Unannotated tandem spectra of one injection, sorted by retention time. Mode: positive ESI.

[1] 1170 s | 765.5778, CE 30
102.1275 -- 10000;
404.1472 -- 716;
489.1709 -- 648;
521.4451 -- 1329;
522.4467 -- 731

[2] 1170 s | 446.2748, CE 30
88.1120 -- 10000;
94.0290 -- 1166;
102.1273 -- 2625;
157.0869 -- 1231

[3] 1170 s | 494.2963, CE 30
88.1116 -- 3560;
102.1277 -- 10000;
172.1645 -- 2333;
361.3256 -- 2336

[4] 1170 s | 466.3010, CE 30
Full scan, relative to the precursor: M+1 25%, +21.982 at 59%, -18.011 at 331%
71.9246 -- 5210;
88.1121 -- 10000;
96.9246 -- 5400;
157.0406 -- 5815;
302.8874 -- 7256

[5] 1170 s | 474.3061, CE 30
78.7917 -- 1533;
88.1119 -- 10000;
95.8463 -- 1948;
102.1275 -- 4119;
121.3074 -- 1962;
200.8925 -- 1908

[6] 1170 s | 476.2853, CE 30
59.0603 -- 3936;
74.0963 -- 3440;
88.1122 -- 10000;
91.9361 -- 2776;
102.1276 -- 3428

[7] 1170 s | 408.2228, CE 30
54.0262 -- 7241;
74.0970 -- 7603;
109.9405 -- 8921;
152.6853 -- 10000;
383.5009 -- 8496

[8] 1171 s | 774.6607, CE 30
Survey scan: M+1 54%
93.0698 -- 3840;
95.0853 -- 8901;
107.0854 -- 3596;
109.1010 -- 8853;
121.1014 -- 10000;
123.1171 -- 5889;
135.1168 -- 5356;
147.1172 -- 3667;
163.1477 -- 3904;
184.0735 -- 7095;
205.1950 -- 4041;
297.2431 -- 3586;
337.2737 -- 3767;
479.4100 -- 6514;
505.4297 -- 6733;
507.4425 -- 5142;
517.4268 -- 9883;
531.4414 -- 7925;
533.4572 -- 6250;
545.4596 -- 7012;
559.4744 -- 3977;
573.4873 -- 3462

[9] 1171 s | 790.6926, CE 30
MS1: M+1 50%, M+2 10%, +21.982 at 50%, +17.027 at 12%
89.0596 -- 5225;
134.9937 -- 3196;
184.0734 -- 10000;
387.8557 -- 3872;
577.3952 -- 4016

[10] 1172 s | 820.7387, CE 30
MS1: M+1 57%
102.1275 -- 8540;
184.0741 -- 10000;
401.1128 -- 4934

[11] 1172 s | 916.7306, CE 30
125.1273 -- 10000;
158.2709 -- 9277;
400.7760 -- 9062;
526.5844 -- 9248

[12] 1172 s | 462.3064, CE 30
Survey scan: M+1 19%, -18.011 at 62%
71.3534 -- 1705;
88.1118 -- 10000;
97.2597 -- 1887;
102.1277 -- 5801;
136.3138 -- 1693;
203.8965 -- 1781

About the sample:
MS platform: Thermo Orbitrap ID-X Tribrid
Study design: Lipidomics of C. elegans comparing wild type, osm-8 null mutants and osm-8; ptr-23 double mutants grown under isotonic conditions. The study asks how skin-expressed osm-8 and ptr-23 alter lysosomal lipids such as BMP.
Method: positive mode lipidomics, C18
Run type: pooled QC
Run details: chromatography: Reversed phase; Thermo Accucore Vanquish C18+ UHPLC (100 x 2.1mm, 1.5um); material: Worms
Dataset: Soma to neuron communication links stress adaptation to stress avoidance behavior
